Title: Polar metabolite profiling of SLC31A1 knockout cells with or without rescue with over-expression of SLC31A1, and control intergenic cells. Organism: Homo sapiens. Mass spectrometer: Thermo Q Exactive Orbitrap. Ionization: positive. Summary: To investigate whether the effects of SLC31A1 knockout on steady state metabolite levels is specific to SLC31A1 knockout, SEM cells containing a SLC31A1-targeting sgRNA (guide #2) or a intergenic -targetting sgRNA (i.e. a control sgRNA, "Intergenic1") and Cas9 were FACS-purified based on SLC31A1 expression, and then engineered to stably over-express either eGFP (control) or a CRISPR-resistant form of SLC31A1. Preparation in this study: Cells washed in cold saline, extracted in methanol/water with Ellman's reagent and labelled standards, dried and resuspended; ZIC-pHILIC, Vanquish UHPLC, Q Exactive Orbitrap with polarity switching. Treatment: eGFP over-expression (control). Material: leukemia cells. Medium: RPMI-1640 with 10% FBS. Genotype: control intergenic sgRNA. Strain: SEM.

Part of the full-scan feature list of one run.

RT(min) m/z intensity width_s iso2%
6.62 133.061 4.5e5 26 -
6.62 170.117 4.5e5 35 -
6.62 132.077 4.0e5 37 -
6.62 280.140 3.9e5 24 -
6.65 115.123 1.4e6 76 -
6.65 212.102 8.7e5 32 -
6.65 217.108 8.6e5 32 -
6.65 239.114 7.7e5 27 -
6.65 274.130 5.7e5 8 -
6.65 249.135 4.5e5 29 -
6.65 276.145 3.8e5 38 -
6.65 145.170 3.7e5 81 -
6.68 182.067 3.8e5 13 -
6.70 158.154 1.8e6 75 -
6.81 440.944 1.8e6 54 -
6.81 152.057 5.6e5 16 -
6.84 456.918 3.8e5 37 -
6.86 227.086 1.9e6 16 -
6.86 185.092 7.6e5 56 -
6.94 197.001 9.1e5 29 -
6.97 203.139 3.3e6 21 -
6.97 165.051 1.9e6 35 -
6.97 219.098 1.4e6 11 -
7.00 146.165 1.6e6 27 -
7.00 458.125 1.1e6 10 -
7.00 204.044 1.0e6 16 -
7.00 148.097 9.2e5 19 -
7.00 241.079 7.9e5 8 -
7.02 234.077 1.5e6 10 -
7.02 201.087 1.4e6 8 -
7.02 410.969 1.2e6 10 -
7.02 144.065 9.3e5 8 -
7.02 130.086 8.9e5 24 -
7.02 253.129 6.3e5 14 -
7.02 371.193 6.2e5 6 -
7.02 336.023 6.1e5 10 -
7.02 806.942 5.7e5 6 -
7.05 199.071 3.3e6 8 -
7.05 161.092 2.4e6 33 -
7.05 211.053 2.3e6 10 -
7.05 205.118 1.9e6 10 -
7.05 261.145 1.5e6 11 -
7.05 185.056 1.3e6 10 -
7.05 215.066 1.2e6 10 -
7.05 168.011 1.1e6 8 -
7.05 153.066 1.1e6 18 -
7.05 231.098 9.5e5 11 -
7.05 194.048 9.5e5 13 -
7.05 169.061 9.3e5 11 -
7.05 209.067 9.3e5 6 -
7.05 245.077 9.2e5 11 -
7.05 776.968 9.2e5 6 -
7.05 228.098 8.9e5 11 -
7.05 213.087 8.7e5 11 -
7.05 251.124 8.5e5 13 -
7.05 148.050 8.4e5 8 -
7.05 172.060 8.4e5 10 -
7.05 474.054 8.2e5 10 -
7.05 476.070 8.1e5 8 -
7.05 559.999 8.1e5 6 -
7.05 184.072 7.9e5 25 -
7.05 162.076 7.5e5 11 -
7.05 135.055 7.4e5 13 -
7.05 154.050 7.0e5 11 -
7.05 121.040 6.9e5 8 -
7.05 230.114 6.2e5 22 -
7.05 198.055 6.2e5 17 -
7.05 196.072 6.1e5 13 -
7.05 229.082 6.0e5 13 -
7.05 205.082 5.9e5 6 -
7.05 258.109 5.7e5 10 -
7.05 365.998 5.7e5 6 -
7.05 138.055 4.7e5 14 -
7.05 367.006 4.6e5 6 -
7.05 249.109 4.3e5 32 -
7.05 214.082 4.2e5 8 -
7.08 393.021 1.2e6 11 -
7.08 451.038 6.4e5 8 -
7.08 451.074 6.2e5 6 -
7.08 196.043 6.1e5 11 -
7.08 284.034 5.1e5 10 -
7.10 227.048 5.9e5 22 -
7.13 254.096 1.1e6 11 -
7.13 185.103 1.1e6 22 -
7.13 181.006 8.2e5 11 -
7.13 172.071 7.9e5 25 -
7.13 286.066 6.7e5 57 -
7.13 354.123 5.5e5 16 -
7.16 114.103 3.0e6 22 -
7.16 169.145 1.8e6 22 -
7.16 119.081 1.2e6 16 -
7.16 261.108 1.2e6 46 -
7.16 113.082 9.5e5 25 -
7.16 377.985 8.9e5 8 -
7.16 181.145 8.6e5 24 -
7.16 197.140 8.5e5 24 -
7.16 270.091 8.1e5 25 -
7.16 225.134 8.1e5 22 -
7.16 198.098 7.3e5 24 -
7.16 224.150 7.3e5 13 -
